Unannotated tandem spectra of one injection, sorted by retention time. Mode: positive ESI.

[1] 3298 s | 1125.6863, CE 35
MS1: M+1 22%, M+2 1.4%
strong (>30%): 1066.6466 1067.6299
medium (5-30%): 995.6208 996.6146 1065.9875 1106.7078 1107.7002
weak (<5%): 1038.5972 1039.6533 1096.6328 1097.7694

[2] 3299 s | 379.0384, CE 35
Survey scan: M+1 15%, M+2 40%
strong (>30%): 310.9194
medium (5-30%): 309.9270

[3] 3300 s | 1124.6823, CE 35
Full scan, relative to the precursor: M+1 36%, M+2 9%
strong (>30%): 1065.6256 1066.6399
medium (5-30%): 995.5721 1105.7274 1106.6597
weak (<5%): 864.5205 994.6345 1037.6461 1038.6221 1096.7605

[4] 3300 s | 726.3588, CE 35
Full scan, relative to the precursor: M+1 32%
strong (>30%): 596.4764 613.4092 708.2114
medium (5-30%): 291.8976 595.7463 608.6629 609.6229 614.4465 707.4911
weak (<5%): 277.2518 350.9835 500.1711 563.5107 706.8310

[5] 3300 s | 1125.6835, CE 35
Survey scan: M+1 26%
strong (>30%): 1066.5862 1067.6309
medium (5-30%): 995.6685 996.7297 1106.6965 1107.6870
weak (<5%): 864.6412 1038.5972 1039.6863 1096.6553 1097.7161

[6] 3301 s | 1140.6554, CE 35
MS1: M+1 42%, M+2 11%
strong (>30%): 1081.6350 1082.6171 1121.6332 1122.6123
weak (<5%): 1010.6040 1011.5996 1053.6379 1054.6721 1111.5524 1112.5802

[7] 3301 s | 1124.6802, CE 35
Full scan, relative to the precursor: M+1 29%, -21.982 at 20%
strong (>30%): 1065.6221 1066.6160
medium (5-30%): 995.6759 1105.6765 1106.6160
weak (<5%): 864.6069 994.6301 1037.7404 1038.6975 1095.6344 1096.6077

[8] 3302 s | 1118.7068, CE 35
strong (>30%): 668.1296 870.5479 1087.1379 1091.8491
medium (5-30%): 1100.9630

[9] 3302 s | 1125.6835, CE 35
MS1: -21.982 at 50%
strong (>30%): 1066.6067 1067.6121
medium (5-30%): 995.6191 1106.6653 1107.6411
weak (<5%): 864.6096 996.5989 1038.6448 1039.7512 1096.6691 1097.6476

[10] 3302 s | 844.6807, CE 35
strong (>30%): 559.2267 682.4326 697.4036 744.9633 746.0163 754.0018 801.5711 812.1902 813.8442 821.6499 826.2884 826.9427
medium (5-30%): 771.5167 820.4399

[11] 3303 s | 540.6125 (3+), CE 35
strong (>30%): 736.7778
medium (5-30%): 397.0606 456.0966 457.2705 483.0010 497.2957 512.3757 523.4190 526.4463 721.6817 808.7227 1066.7539 1088.7924
weak (<5%): 505.9774

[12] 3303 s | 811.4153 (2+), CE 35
strong (>30%): 680.2285 736.6926 737.4351 788.5756
medium (5-30%): 666.3813 680.9810 722.8083 723.4097 793.7191 1066.4692 1164.5261 1165.5509 1166.5200 1222.6047

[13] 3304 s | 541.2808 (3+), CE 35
strong (>30%): 736.7487
medium (5-30%): 491.6465 509.8997 737.4030
weak (<5%): 498.0146 525.0417 525.9495 583.0404 680.4407

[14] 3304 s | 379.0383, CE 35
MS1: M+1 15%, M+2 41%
strong (>30%): 309.9629 310.9466

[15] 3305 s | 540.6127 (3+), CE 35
strong (>30%): 407.1891 512.4932 719.9138 728.0374 736.8431
medium (5-30%): 240.0046 252.2409 522.3542 661.2236

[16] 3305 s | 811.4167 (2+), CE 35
strong (>30%): 680.2214 736.8049
medium (5-30%): 665.8450 666.6293 681.0090 722.7285 737.5388 788.4714 793.7272 1164.6099 1165.5645 1166.5103 1221.5892 1222.5214

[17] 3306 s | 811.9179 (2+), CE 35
strong (>30%): 680.2544 736.7332 737.4656
medium (5-30%): 666.2151 681.0194 723.0655 788.3809 789.0372 793.6250 802.2725 1164.5051 1165.5295 1166.5236 1222.5812

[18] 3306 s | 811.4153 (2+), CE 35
strong (>30%): 680.0943 736.7382
medium (5-30%): 666.3510 681.0444 722.7757 723.4927 737.6310 788.2347 793.6190 802.0630 1066.4673 1164.5162 1165.5967 1222.5581

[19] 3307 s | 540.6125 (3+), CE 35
strong (>30%): 438.1911 491.3795 736.4642
medium (5-30%): 391.4932 456.5349 464.3986 474.8217 497.5833 509.1765 524.7599 679.9366 728.4777 1164.3833 1222.5776

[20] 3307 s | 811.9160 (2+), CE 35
strong (>30%): 680.2425 736.8406 737.4977
medium (5-30%): 666.6008 681.0627 723.1070 788.6705 794.0875 802.1179 1066.5103 1164.6514 1165.5538 1166.5715 1222.6154

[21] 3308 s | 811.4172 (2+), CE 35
strong (>30%): 680.2329 736.7292
medium (5-30%): 666.2209 681.0272 722.7437 737.4538 788.3098 789.0604 793.4910 802.1212 1164.4695 1165.5803 1166.6338 1222.6587

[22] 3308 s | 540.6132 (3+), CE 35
strong (>30%): 503.3988 505.8976 626.3616 671.6085 728.4203
medium (5-30%): 196.1921 395.2568 401.7387 408.2568 409.2353 440.2374 498.2769 509.8723 566.5571

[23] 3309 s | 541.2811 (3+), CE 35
strong (>30%): 736.9432
medium (5-30%): 491.4102 509.9962 525.7709 736.3380
weak (<5%): 482.0747 492.0143 498.1924 680.0685

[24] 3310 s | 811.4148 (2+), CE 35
strong (>30%): 680.1317 736.3297 737.0406
medium (5-30%): 666.1935 680.9341 722.7366 788.2076 793.2540 1065.4352 1066.4517 1164.4978 1165.5469 1221.5319 1222.5989

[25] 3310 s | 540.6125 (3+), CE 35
strong (>30%): 736.4338 737.0478
medium (5-30%): 441.7535 481.9217 497.0552 505.9230 516.7618 522.9028 680.4185 737.6729 985.5540 1137.6776 1165.2257 1222.7443

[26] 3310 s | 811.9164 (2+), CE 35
strong (>30%): 680.3043 736.8392 737.5948
medium (5-30%): 666.2731 681.1113 722.9077 788.3292 789.0258 793.6710 802.1778 1066.4602 1164.5526 1165.5463 1222.5367

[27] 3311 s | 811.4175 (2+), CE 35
strong (>30%): 680.0767 736.6498
medium (5-30%): 666.1448 680.9700 722.6640 737.5396 788.1690 793.3006 801.7042 1164.5986 1165.5646 1222.6223
weak (<5%): 1065.4771 1066.4896

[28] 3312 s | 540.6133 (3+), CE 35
strong (>30%): 736.4529
medium (5-30%): 207.0094 232.1573 381.5812 419.4255 482.8955 486.3195 522.1578 525.5725 681.4106 688.2245 745.0328 810.2134 815.2215

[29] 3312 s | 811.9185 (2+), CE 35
strong (>30%): 680.2596 736.7924 737.5333
medium (5-30%): 666.1707 681.0261 722.7480 723.6636 788.5568 794.1296 802.2171 1164.7209 1165.6458 1166.6138 1222.6260

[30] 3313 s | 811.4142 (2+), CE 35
strong (>30%): 680.2018 736.6529
medium (5-30%): 666.1524 680.9684 722.5126 723.1749 737.4952 788.3633 793.3094 794.1276 1066.5319 1164.5298 1165.5825 1222.5779

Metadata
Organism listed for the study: Brassica oleracea var. capitata
Instrument: LTQ-FT (Thermo Fisher Scientific)
Run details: cultivar: Satsuki Jouou; organism: Brassica oleracea var. capitata; tissue: leaf
Study: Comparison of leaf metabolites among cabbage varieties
